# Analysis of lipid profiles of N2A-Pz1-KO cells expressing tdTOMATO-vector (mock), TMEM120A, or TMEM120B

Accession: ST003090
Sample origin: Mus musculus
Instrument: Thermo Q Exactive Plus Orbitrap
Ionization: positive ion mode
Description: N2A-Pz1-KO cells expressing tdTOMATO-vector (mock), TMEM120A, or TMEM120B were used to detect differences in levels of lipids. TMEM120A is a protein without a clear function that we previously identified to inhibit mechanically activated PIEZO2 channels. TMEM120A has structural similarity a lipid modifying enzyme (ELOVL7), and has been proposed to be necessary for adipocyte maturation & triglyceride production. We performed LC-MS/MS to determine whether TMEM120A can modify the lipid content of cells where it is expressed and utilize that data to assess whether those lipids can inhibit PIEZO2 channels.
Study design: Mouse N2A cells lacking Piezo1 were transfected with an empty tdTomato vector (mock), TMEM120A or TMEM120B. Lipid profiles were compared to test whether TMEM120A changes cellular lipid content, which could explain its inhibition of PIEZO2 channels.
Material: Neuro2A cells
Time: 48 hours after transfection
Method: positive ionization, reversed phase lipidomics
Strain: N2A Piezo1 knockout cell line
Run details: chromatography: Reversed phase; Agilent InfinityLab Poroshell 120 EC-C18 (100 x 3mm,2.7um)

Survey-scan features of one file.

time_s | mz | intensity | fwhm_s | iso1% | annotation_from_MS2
826 | 820.3579 | 2.9e7 | 13 | 33 |
826 | 1546.1764 | 2.7e7 | 10 | 94 |
826 | 794.6045 | 8.6e6 | 16 | - | C46H84NO7P [M+H]+
826 | 726.5427 | 7.1e6 | 13 | 47 |
826 | 732.5896 | 7.0e6 | 14 | 45 |
826 | 798.5988 | 2.1e6 | 15 | - |
826 | 823.6247 | 1.9e6 | 15 | - |
826 | 1530.1807 | 1.9e6 | 11 | 80 |
827 | 786.5991 | 3.9e8 | 14 | 49 | PC 36:2, C44H84NO8P [M+H]+
827 | 1573.1954 | 8.7e6 | 11 | - |
827 | 887.7197 | 3.1e6 | 12 | 58 |
827 | 1570.1746 | 2.6e6 | 15 | 85 |
828 | 718.5377 | 2.6e7 | 14 | 45 |
828 | 748.5853 | 5.2e6 | 15 | 50 |
828 | 610.1834 | 4.2e6 | 11 | 58 |
828 | 702.5429 | 3.1e6 | 14 | - |
829 | 810.5996 | 2.7e7 | 14 | - | C46H84NO8P [M+H]+
829 | 846.6566 | 3.6e6 | 14 | - |
829 | 822.6201 | 3.5e6 | 16 | - |
829 | 786.5605 | 2.6e6 | 9 | 50 |
830 | 1541.5768 | 3.3e6 | 13 | 70 |
830 | 1504.1275 | 2.7e6 | 10 | 95 |
830 | 1572.1918 | 8.4e6 | 11 | - |
830 | 1574.1989 | 4.0e6 | 11 | 37 |
831 | 811.6028 | 1.3e7 | 14 | - |
831 | 771.6081 | 5.7e6 | 16 | 31 |
831 | 1480.1659 | 5.4e6 | 6 | 77 |
831 | 760.3360 | 3.0e6 | 4 | - |
831 | 786.5652 | 2.2e6 | 14 | - |
831 | 847.6598 | 1.9e6 | 14 | - |
832 | 792.5522 | 1.8e7 | 13 | 47 |
832 | 788.3314 | 4.4e6 | 10 | - |
832 | 758.6056 | 3.5e6 | 13 | 49 |
832 | 742.5721 | 2.9e6 | 12 | - |
832 | 805.3587 | 2.9e6 | 14 | - |
832 | 932.2566 | 2.1e6 | 12 | 33 |
833 | 720.5894 | 1.2e8 | 12 | 45 | PC O-32:0, C40H82NO7P [M+H]+
833 | 744.5535 | 3.5e7 | 14 | 47 |
833 | 836.6156 | 9.4e6 | 13 | 52 |
833 | 1554.1435 | 2.3e6 | 7 | 89 |
834 | 770.6050 | 1.2e7 | 16 | - |
834 | 1506.1822 | 9.7e6 | 10 | 90 |
835 | 768.5527 | 4.6e7 | 12 | 48 |
835 | 774.5996 | 2.5e7 | 12 | 53 |
835 | 752.5611 | 5.5e6 | 27 | 60 |
836 | 1466.1873 | 4.3e6 | 8 | 94 |
836 | 1619.5883 | 4.2e6 | 8 | 63 |
837 | 746.6051 | 4.1e8 | 12 | 47 |
837 | 1532.1976 | 8.8e6 | 8 | 92 |
837 | 540.5346 | 2.0e6 | 10 | 54 |
837 | 860.2939 | 1.4e8 | 10 | - |
837 | 812.6155 | 2.9e7 | 14 | 55 | PC 38:3, C46H86NO8P [M+H]+
837 | 794.5685 | 1.3e7 | 14 | 52 | C45H81NO8P+
837 | 882.2759 | 1.1e7 | 9 | 36 |
837 | 1514.1498 | 2.1e6 | 10 | 116 |
838 | 1492.2026 | 7.7e6 | 9 | 105 |
839 | 877.3206 | 7.6e7 | 10 | 34 |
839 | 920.3516 | 6.8e6 | 10 | 41 |
839 | 1559.2171 | 2.4e6 | 7 | - |
839 | 1719.5814 | 2.1e6 | 8 | 51 |
839 | 746.6403 | 2.0e6 | 8 | - |
840 | 861.2972 | 4.9e7 | 10 | 18 |
840 | 525.5349 | 1.5e7 | 9 | 38 |
840 | 759.6366 | 1.2e7 | 12 | 53 | SM 38:1;O2, C43H87N2O6P [M+H]+
840 | 800.6149 | 1.1e7 | 13 | 58 | C45H87NO8P+
840 | 728.5584 | 4.6e6 | 12 | 51 |
840 | 1518.2188 | 3.6e6 | 9 | 106 |
841 | 772.6204 | 1.1e8 | 14 | 48 | PC O-36:2, C44H86NO7P [M+H]+
841 | 762.5999 | 7.9e7 | 12 | 46 | PC 34:0, C42H84NO8P [M+H]+
841 | 704.5581 | 2.2e7 | 14 | 43 |
841 | 822.6568 | 2.1e7 | 13 | 53 |
841 | 846.6208 | 3.6e6 | 18 | 52 |
841 | 775.6297 | 3.1e6 | 13 | - |
841 | 820.6202 | 2.5e6 | 19 | 51 |
841 | 1508.1931 | 5.1e6 | 16 | 79 |
841 | 1558.2119 | 2.0e6 | 10 | - |
843 | 1534.2129 | 1.4e7 | 8 | 85 |
843 | 268.2994 | 1.4e7 | 11 | - | C18H38N+
843 | 796.6199 | 9.4e6 | 17 | 64 |
843 | 269.2834 | 4.6e6 | 10 | 30 |
843 | 706.5641 | 2.7e6 | 10 | - |
844 | 785.6523 | 8.3e6 | 14 | 51 | SM 40:2;O2, C45H89N2O6P [M+H]+
844 | 838.6313 | 5.2e6 | 17 | 59 |
844 | 734.6050 | 3.9e6 | 13 | 37 |
844 | 1574.2070 | 2.9e6 | 13 | 98 |
845 | 788.6152 | 5.4e8 | 13 | 50 | PC 36:1, C44H86NO8P [M+H]+
845 | 764.5733 | 5.4e7 | 13 | - |
845 | 680.4794 | 2.4e7 | 12 | 46 |
845 | 1576.2233 | 1.6e7 | 11 | 95 |
845 | 1560.2293 | 6.0e6 | 11 | 110 |
845 | 1550.2054 | 5.3e6 | 10 | 70 |
845 | 1549.1942 | 3.1e6 | 13 | - |
845 | 778.5739 | 3.0e6 | 13 | 52 |
845 | 663.4529 | 9.4e7 | 13 | 47 |
845 | 750.5576 | 3.5e7 | 13 | 48 |
845 | 848.6727 | 7.3e6 | 13 | 53 |
845 | 708.5109 | 3.2e6 | 15 | - |
845 | 269.3027 | 2.8e6 | 10 | 17 |
846 | 685.4348 | 2.4e6 | 13 | 62 |
847 | 765.5767 | 2.9e7 | 13 | 27 |
847 | 566.5502 | 3.6e6 | 11 | 38 |
847 | 822.6361 | 2.8e6 | 16 | 57 |
848 | 754.5738 | 1.2e7 | 13 | - |
848 | 1534.1737 | 2.4e6 | 10 | - |
848 | 709.5143 | 1.9e6 | 14 | 30 |
849 | 770.5691 | 1.7e7 | 13 | 47 |
849 | 811.6675 | 8.8e6 | 14 | 46 | C47H92N2O6P+
849 | 1602.2388 | 6.1e6 | 10 | 100 |
849 | 731.5775 | 5.3e6 | 16 | - |
849 | 978.3178 | 2.7e6 | 11 | 25 |
849 | 736.5424 | 2.2e6 | 13 | - |
849 | 792.6274 | 2.0e6 | 14 | - |
849 | 1342.9259 | 2.0e6 | 10 | - |
849 | 960.2876 | 1.2e7 | 12 | 37 |
850 | 746.5696 | 5.9e7 | 13 | 47 |
850 | 558.5088 | 1.3e7 | 12 | 33 | DG 30:0, C33H64O5 [M+NH4]+
850 | 755.5772 | 5.8e6 | 14 | 28 |
850 | 1535.1782 | 2.4e6 | 9 | - |
851 | 814.6307 | 1.1e8 | 14 | 51 | PC 38:2, C46H88NO8P [M+H]+
851 | 730.5740 | 1.2e7 | 15 | - |
851 | 760.6206 | 8.8e6 | 13 | 58 |
851 | 977.3144 | 7.2e6 | 12 | - |
851 | 523.4719 | 2.9e6 | 11 | - |
851 | 773.6509 | 2.0e6 | 10 | 58 |
852 | 796.5842 | 7.8e6 | 14 | 57 | C45H83NO8P+
853 | 798.6365 | 6.7e6 | 15 | - |
853 | 1537.2316 | 4.1e6 | 8 | 42 |
854 | 584.5245 | 1.8e7 | 11 | 36 | DG 32:1, C35H66O5 [M+NH4]+
855 | 799.6674 | 3.6e6 | 13 | 47 |
855 | 799.6395 | 3.3e6 | 14 | - |
855 | 786.6364 | 2.3e6 | 14 | 42 |
856 | 748.6207 | 1.1e8 | 13 | 47 | PC O-34:0, C42H86NO7P [M+H]+
856 | 772.5852 | 1.3e7 | 13 | 48 | C43H83NO8P+
856 | 802.6310 | 8.8e6 | 13 | 50 | PC 37:1, C45H88NO8P [M+H]+
856 | 780.5899 | 3.3e6 | 15 | - |
857 | 840.6470 | 7.2e6 | 14 | 55 |
857 | 1562.2448 | 4.9e6 | 10 | 95 |
858 | 1522.2494 | 3.4e6 | 10 | 87 |
858 | 828.6465 | 2.9e6 | 14 | 46 |
858 | 706.5747 | 2.2e6 | 13 | 49 |
859 | 774.6364 | 2.1e8 | 14 | 50 | PC O-36:1, C44H88NO7P [M+H]+
859 | 610.5400 | 1.2e7 | 12 | 38 |
859 | 874.6523 | 4.6e6 | 18 | 54 |
859 | 757.5932 | 2.9e6 | 14 | 18 |
859 | 1588.2602 | 2.3e6 | 9 | 81 |
859 | 634.5401 | 2.0e6 | 12 | 45 |
860 | 787.6678 | 2.4e7 | 14 | - |
860 | 1548.2663 | 3.6e6 | 10 | 96 |
860 | 789.6734 | 3.1e6 | 12 | 23 |
861 | 756.5902 | 6.0e6 | 14 | - |
861 | 784.6653 | 2.1e6 | 13 | 51 |
862 | 788.6704 | 1.2e7 | 14 | - |
862 | 791.6353 | 6.6e6 | 13 | 28 |
862 | 850.6886 | 2.4e6 | 14 | - |
864 | 732.5897 | 3.2e7 | 13 | 45 |
864 | 800.6520 | 1.9e7 | 14 | 51 | PC O-38:2, C46H90NO7P [M+H]+
864 | 605.5840 | 9.7e6 | 12 | 37 |
864 | 798.6007 | 2.5e6 | 13 | - |
864 | 1590.2752 | 2.3e6 | 9 | 98 |
865 | 813.6835 | 4.7e7 | 15 | 53 | SM 42:2;O2, C47H93N2O6P [M+H]+
865 | 660.5557 | 4.7e6 | 13 | 50 |
865 | 782.6053 | 2.3e6 | 13 | 51 |
868 | 816.6465 | 7.7e7 | 14 | 52 | C46H90NO8P [M+H]+
868 | 636.5557 | 4.7e6 | 15 | 45 | DG 36:3, C39H70O5 [M+NH4]+
868 | 810.6811 | 2.1e6 | 12 | 47 |
869 | 758.6055 | 6.4e6 | 14 | 47 | C43H85NO7P+
869 | 594.5816 | 4.2e6 | 12 | 38 |
869 | 842.6622 | 2.8e7 | 14 | 54 | C48H92NO8P [M+H]+
869 | 646.5976 | 7.0e6 | 13 | 42 |
869 | 527.5032 | 5.1e6 | 12 | 40 |
869 | 774.6014 | 5.0e6 | 14 | 51 |
870 | 586.5402 | 4.4e7 | 11 | 39 | DG 32:0, C35H68O5 [M+NH4]+
870 | 551.5032 | 7.3e6 | 11 | 40 |
870 | 788.6519 | 3.3e6 | 15 | 58 |
870 | 800.6163 | 2.9e6 | 13 | - |
870 | 509.4927 | 2.4e6 | 11 | 33 |
870 | 651.5528 | 1.9e6 | 13 | 47 |
871 | 313.2733 | 5.4e6 | 13 | 23 | C19H37O3+
871 | 591.4954 | 2.7e6 | 11 | 45 |
873 | 801.6836 | 6.0e6 | 13 | 45 |
873 | 612.5557 | 6.7e7 | 11 | 41 | DG 34:1, C37H70O5 [M+NH4]+
873 | 544.5297 | 4.7e6 | 11 | 37 |
873 | 672.6131 | 2.9e6 | 13 | 49 |
874 | 577.5188 | 6.1e6 | 11 | 38 | C37H69O4+
874 | 646.6126 | 4.1e6 | 11 | 45 |
874 | 620.5970 | 3.5e6 | 11 | - |
875 | 617.5109 | 3.9e6 | 11 | 42 |
876 | 339.2891 | 2.9e6 | 13 | 24 |
876 | 553.5187 | 2.6e6 | 13 | 37 |
877 | 776.6522 | 2.4e7 | 13 | 49 | PC O-36:0, C44H90NO7P [M+H]+
877 | 570.5454 | 4.5e6 | 11 | 43 |
877 | 868.6782 | 3.3e6 | 14 | - | C50H94NO8P [M+H]+
877 | 603.5337 | 2.3e6 | 25 | - |
877 | 638.5713 | 4.1e7 | 12 | 42 | DG 36:2, C39H72O5 [M+NH4]+
877 | 643.5266 | 2.2e6 | 12 | 46 |
878 | 662.5712 | 2.5e7 | 11 | 44 | DG 38:4, C41H72O5 [M+NH4]+
878 | 812.6967 | 5.3e6 | 11 | - | HexCer 42:1;O2, C48H93NO8 [M+H]+
878 | 508.5450 | 3.3e6 | 11 | 36 |
879 | 802.6678 | 3.4e7 | 14 | 53 | PC O-38:1, C46H92NO7P [M+H]+
880 | 760.6208 | 1.2e7 | 14 | 47 | C43H87NO7P+
881 | 815.6991 | 3.8e7 | 15 | 53 | C47H96N2O6P+
881 | 813.7002 | 2.3e6 | 11 | 27 |
882 | 537.5715 | 9.8e6 | 11 | 38 |
882 | 828.6832 | 4.4e6 | 14 | 56 | PC O-40:2, C48H94NO7P [M+H]+
882 | 819.6662 | 3.6e6 | 13 | 30 |
882 | 624.6760 | 2.4e6 | 11 | 41 |
882 | 786.6367 | 2.1e6 | 14 | 53 |
884 | 548.5036 | 2.2e7 | 12 | 40 |
884 | 622.6128 | 7.9e6 | 12 | 47 | Cer 40:1;O2, C40H79NO3 [M+H]+
884 | 638.6917 | 2.3e6 | 13 | 51 |
884 | 688.5869 | 2.2e6 | 13 | - |
885 | 844.6781 | 3.1e7 | 14 | 55 | C48H94NO8P [M+H]+
885 | 674.6287 | 7.3e6 | 12 | 47 |
886 | 679.5840 | 2.4e6 | 11 | 41 |
888 | 614.5714 | 4.1e7 | 11 | 42 | DG 34:0, C37H72O5 [M+NH4]+
888 | 579.5345 | 5.9e6 | 11 | 42 |
888 | 802.6323 | 2.8e6 | 14 | 56 |
888 | 619.5268 | 2.0e6 | 11 | 47 |
889 | 555.5344 | 2.3e7 | 11 | 37 |
889 | 648.6283 | 1.9e7 | 11 | 46 | Cer 42:2;O2, C42H81NO3 [M+H]+
889 | 870.6937 | 1.7e7 | 15 | 56 | C50H96NO8P [M+H]+
889 | 664.5871 | 1.5e7 | 12 | 44 |
889 | 537.5240 | 9.9e6 | 11 | 39 |
889 | 630.6177 | 3.0e6 | 11 | 41 | Cer 42:2;O2, C42H81NO3 [M+H-H2O]+
889 | 341.3047 | 3.0e6 | 14 | - |
889 | 852.6471 | 2.7e6 | 12 | - |
889 | 529.4614 | 1.9e6 | 12 | 38 |
890 | 690.6027 | 1.9e6 | 12 | 49 |
891 | 572.5609 | 2.1e7 | 11 | 40 |
891 | 645.5424 | 2.4e6 | 11 | - |
891 | 640.5870 | 5.0e7 | 11 | 41 | DG 36:1, C39H74O5 [M+NH4]+
892 | 605.5502 | 4.5e6 | 11 | 44 |
893 | 581.5501 | 9.1e6 | 12 | 39 |
893 | 997.6254 | 7.0e6 | 11 | 50 |
893 | 563.5395 | 3.2e6 | 11 | 41 |
893 | 636.6287 | 2.0e6 | 11 | 44 |
894 | 598.5765 | 1.9e7 | 11 | 40 |
894 | 804.6837 | 9.0e6 | 15 | 52 | PC O-38:0, C46H94NO7P [M+H]+
895 | 788.6523 | 3.1e6 | 13 | 51 | C45H91NO7P+
896 | 666.6026 | 1.6e7 | 12 | 47 |
896 | 830.6990 | 1.1e7 | 14 | 54 | PC O-40:1, C48H96NO7P [M+H]+
896 | 536.5763 | 7.4e6 | 11 | 36 |
897 | 565.6027 | 4.6e7 | 11 | - |
897 | 624.5922 | 4.5e6 | 12 | 43 |
897 | 567.6094 | 3.7e6 | 11 | 14 |
899 | 566.6061 | 1.8e7 | 11 | - |
899 | 652.7072 | 1.1e7 | 11 | 44 |
900 | 650.6440 | 1.9e7 | 11 | 50 | Cer 42:1;O2, C42H83NO3 [M+H]+
900 | 666.7227 | 1.7e7 | 12 | 45 |
900 | 846.6940 | 1.1e7 | 14 | 54 | PC 40:0, C48H96NO8P [M+H]+
900 | 632.6332 | 3.0e6 | 11 | 47 |
900 | 830.6638 | 2.6e6 | 12 | 53 | C47H93NO8P+
900 | 1447.0349 | 1.9e6 | 18 | 79 |
901 | 630.6028 | 1.0e7 | 11 | 42 |
902 | 872.7094 | 3.4e7 | 15 | 55 | C50H98NO8P [M+H]+
902 | 898.7251 | 6.6e6 | 16 | 60 | PC 44:2, C52H100NO8P [M+H]+
903 | 607.5659 | 2.0e6 | 20 | 46 |
904 | 604.5295 | 6.5e6 | 10 | 41 |
904 | 656.6182 | 3.9e6 | 12 | 48 |
905 | 583.5657 | 2.1e7 | 12 | 42 |
905 | 642.6028 | 1.2e7 | 11 | 41 | DG 36:0, C39H76O5 [M+NH4]+
905 | 668.6182 | 9.5e6 | 12 | 46 |
906 | 565.5554 | 8.0e6 | 12 | 39 |
907 | 600.5922 | 2.2e7 | 12 | 42 |
908 | 609.5812 | 5.7e6 | 12 | 39 |
909 | 626.6078 | 1.2e7 | 11 | 44 |
909 | 694.6338 | 3.3e6 | 11 | 47 |
910 | 579.6184 | 4.6e6 | 11 | 42 |
911 | 832.7153 | 3.6e6 | 15 | 51 | PC O-40:0, C48H98NO7P [M+H]+
911 | 680.7385 | 2.7e6 | 11 | - |
911 | 858.7306 | 2.5e6 | 14 | 59 | PC O-42:1, C50H100NO7P [M+H]+
914 | 647.4584 | 4.8e6 | 12 | 47 |
916 | 754.6492 | 3.2e6 | 11 | 61 |
917 | 658.6340 | 1.6e7 | 11 | 46 |
917 | 900.7409 | 1.1e7 | 16 | 55 | C52H102NO8P [M+H]+
917 | 926.7566 | 3.2e6 | 15 | 56 | PC 46:2, C54H104NO8P [M+H]+
917 | 875.7290 | 2.9e6 | 16 | 31 |
918 | 670.6340 | 5.5e6 | 12 | 49 | DG 38:0, C41H80O5 [M+NH4]+
918 | 369.3513 | 5.0e6 | 17 | 32 | C27H45+
919 | 593.5865 | 2.4e6 | 12 | 41 |
920 | 611.5971 | 6.6e6 | 12 | 45 |
921 | 696.6496 | 6.8e6 | 11 | 47 |
921 | 684.6496 | 2.4e6 | 12 | - |
922 | 628.6236 | 9.2e6 | 11 | 40 |
922 | 637.6128 | 2.3e6 | 13 | 46 |
923 | 570.5455 | 2.8e6 | 11 | 37 |
924 | 654.6392 | 5.0e6 | 12 | 47 |
924 | 722.6653 | 2.3e6 | 12 | 54 |
925 | 596.5611 | 2.4e6 | 10 | 37 |
927 | 826.7127 | 2.2e6 | 11 | - |
928 | 852.7282 | 2.5e6 | 11 | 56 |
930 | 928.7722 | 3.7e6 | 19 | 60 | C54H107NO8P+
933 | 698.6651 | 8.3e6 | 11 | 49 | DG 40:0, C43H84O5 [M+NH4]+
933 | 686.6652 | 6.2e6 | 11 | 49 |
935 | 639.6282 | 3.0e6 | 12 | 43 |
935 | 954.7878 | 1.9e6 | 19 | 62 | C56H109NO8P+
936 | 724.6807 | 5.6e6 | 11 | 51 | DG 42:1, C45H86O5 [M+NH4]+
937 | 656.6548 | 3.8e6 | 11 | 44 |
938 | 682.6704 | 2.3e6 | 12 | 50 |
940 | 812.6547 | 2.3e7 | 11 | 61 |
940 | 598.5766 | 4.2e6 | 10 | 44 |
940 | 795.6281 | 2.4e6 | 11 | 57 |
940 | 817.6097 | 2.4e6 | 11 | 63 |
946 | 956.8034 | 2.5e6 | 19 | 62 |
949 | 740.6757 | 3.2e6 | 12 | 48 |
950 | 726.6965 | 3.9e6 | 12 | 49 | DG 42:0, C45H88O5 [M+NH4]+
950 | 877.7824 | 3.2e6 | 13 | 55 |
951 | 982.8189 | 2.3e6 | 19 | 63 | C58H113NO8P+
951 | 752.7120 | 1.9e6 | 12 | 59 | DG 44:1, C47H90O5 [M+NH4]+
952 | 766.6912 | 3.8e6 | 11 | 50 |
955 | 561.5211 | 3.3e6 | 11 | 38 |
955 | 792.7068 | 2.5e6 | 12 | 52 |
956 | 556.5660 | 3.6e7 | 11 | 40 |
957 | 539.5396 | 4.5e6 | 11 | 41 |
957 | 582.5815 | 1.7e7 | 11 | 41 |
957 | 626.6077 | 2.0e6 | 10 | 39 |
960 | 608.5971 | 3.3e6 | 11 | 46 |
965 | 768.7069 | 8.9e6 | 11 | 53 |
966 | 880.7170 | 3.4e6 | 11 | 64 |
966 | 570.5816 | 2.7e6 | 12 | 38 |
967 | 898.7698 | 2.9e6 | 14 | 60 |
968 | 794.7224 | 1.4e7 | 11 | 52 |
968 | 688.5868 | 2.3e6 | 14 | 48 |
969 | 694.6126 | 2.2e6 | 11 | 51 | C46H80NO3+
973 | 820.7380 | 8.3e6 | 13 | 57 | TG 48:2, C51H94O6 [M+NH4]+
974 | 738.6025 | 2.2e6 | 12 | 53 |
976 | 714.6024 | 2.3e6 | 12 | 46 |
977 | 584.5972 | 5.2e7 | 10 | 42 |
977 | 567.5707 | 5.4e6 | 10 | 41 |
977 | 589.5522 | 4.7e6 | 10 | 39 |
977 | 846.7536 | 3.2e6 | 13 | 60 | TG 50:3, C53H96O6 [M+NH4]+
979 | 612.6284 | 2.1e6 | 9 | 45 |
979 | 808.7382 | 2.1e6 | 11 | 54 |
979 | 610.6126 | 9.9e6 | 10 | 43 |
984 | 796.7380 | 2.0e7 | 11 | 55 | TG 46:0, C49H94O6 [M+NH4]+
985 | 857.8282 | 3.4e6 | 12 | 58 |
985 | 913.8910 | 3.3e6 | 11 | 58 |
985 | 926.8006 | 2.2e6 | 14 | 66 |
985 | 829.7973 | 5.7e7 | 11 | 56 |
985 | 834.7526 | 4.7e6 | 13 | 55 | TG 49:2, C52H96O6 [M+NH4]+
985 | 828.7912 | 3.7e6 | 11 | - |
985 | 899.8754 | 3.2e6 | 12 | 55 |
987 | 822.7538 | 3.2e7 | 11 | 57 | TG 48:1, C51H96O6 [M+NH4]+
988 | 723.6617 | 1.6e7 | 15 | 47 |
990 | 716.6180 | 6.9e6 | 14 | 49 |
991 | 848.7688 | 2.2e7 | 13 | 59 | TG 50:2, C53H98O6 [M+NH4]+
994 | 884.7901 | 2.9e6 | 15 | 60 |
996 | 874.7846 | 8.4e6 | 14 | 59 |
996 | 754.7274 | 4.6e6 | 12 | 54 |
997 | 780.7432 | 5.0e6 | 12 | 55 | C49H94O5 [M+NH4]+
998 | 836.7695 | 2.7e6 | 12 | 58 | TG 49:1, C52H98O6 [M+NH4]+
998 | 900.8003 | 2.4e6 | 19 | - |
999 | 862.7848 | 2.0e6 | 14 | 63 |
1000 | 612.6283 | 2.2e7 | 10 | 41 |
1000 | 617.5835 | 2.1e6 | 9 | 45 |
1001 | 806.7590 | 2.2e6 | 12 | 53 |
1003 | 829.7248 | 2.2e6 | 13 | 58 |
1003 | 688.6020 | 2.0e6 | 11 | 48 | CE 20:5, C47H74O2 [M+NH4]+
1004 | 824.7694 | 3.0e7 | 11 | 57 |
1007 | 855.7400 | 3.5e6 | 13 | 54 |
1007 | 850.7849 | 4.7e7 | 13 | 61 |
1007 | 920.8629 | 2.4e6 | 13 | 66 |
1007 | 934.8787 | 2.3e6 | 11 | 67 |
1011 | 881.7556 | 2.7e6 | 13 | 64 |
1011 | 664.6020 | 2.6e6 | 12 | 44 | CE 18:3, C45H74O2 [M+NH4]+
1012 | 876.8004 | 3.6e7 | 13 | 61 | TG 52:2, C55H102O6 [M+NH4]+
1012 | 912.8213 | 2.3e6 | 16 | - |
1013 | 714.6176 | 4.1e6 | 11 | 51 | CE 22:6, C49H76O2 [M+NH4]+
1015 | 902.8159 | 1.2e7 | 14 | 63 | TG 54:3, C57H104O6 [M+NH4]+
1016 | 782.7589 | 1.6e7 | 12 | 56 |
1018 | 864.8006 | 2.4e6 | 13 | 61 |
1019 | 808.7745 | 2.3e7 | 12 | 55 | C51H98O5 [M+NH4]+
1019 | 813.7296 | 2.3e6 | 12 | 56 |
1021 | 690.6176 | 2.2e7 | 11 | 51 | CE 20:4, C47H76O2 [M+NH4]+
1021 | 890.8160 | 1.9e6 | 12 | 61 | C56H108NO6+
1022 | 695.5728 | 2.2e6 | 11 | 50 |
1022 | 928.8316 | 2.0e6 | 19 | 61 | TG 56:4, C59H106O6 [M+NH4]+
1023 | 834.7901 | 1.0e7 | 13 | 59 |
1023 | 369.3511 | 4.2e7 | 18 | 29 | C27H45+
1024 | 640.6021 | 6.8e6 | 11 | 45 | CE 16:1, C43H74O2 [M+NH4]+
1024 | 645.5574 | 2.1e6 | 12 | 44 |
1027 | 852.8005 | 2.7e7 | 12 | 58 |
1027 | 860.8057 | 2.4e6 | 16 | - |
1030 | 878.8160 | 3.7e7 | 12 | 62 | TG 52:1, C55H104O6 [M+NH4]+
1030 | 666.6176 | 1.9e7 | 12 | 48 | CE 18:2, C45H76O2 [M+NH4]+
1030 | 948.8942 | 2.0e6 | 12 | 65 | C60H118NO6+
1031 | 883.7712 | 2.8e6 | 12 | 62 |
1031 | 671.5728 | 2.0e6 | 12 | 49 |
1033 | 904.8315 | 2.3e7 | 13 | 66 | TG 54:2, C57H106O6 [M+NH4]+
1033 | 909.7867 | 2.0e6 | 11 | 60 |
1035 | 692.6335 | 3.0e6 | 11 | 52 | CE 20:3, C47H78O2 [M+NH4]+
1038 | 930.8471 | 5.5e6 | 14 | 62 |
1038 | 654.6176 | 1.9e6 | 10 | 51 | CE 17:1, C44H76O2 [M+NH4]+
1039 | 810.7902 | 3.3e7 | 12 | 57 |
1039 | 815.7453 | 3.3e6 | 10 | 59 |
1040 | 537.5237 | 5.1e6 | 12 | 35 |
1040 | 880.8677 | 3.1e6 | 12 | 59 |
1040 | 894.8837 | 2.7e6 | 14 | 68 |
1040 | 793.7636 | 2.1e6 | 11 | 58 | C51H100O5 [M+H]+
1041 | 906.8831 | 3.2e6 | 14 | - |
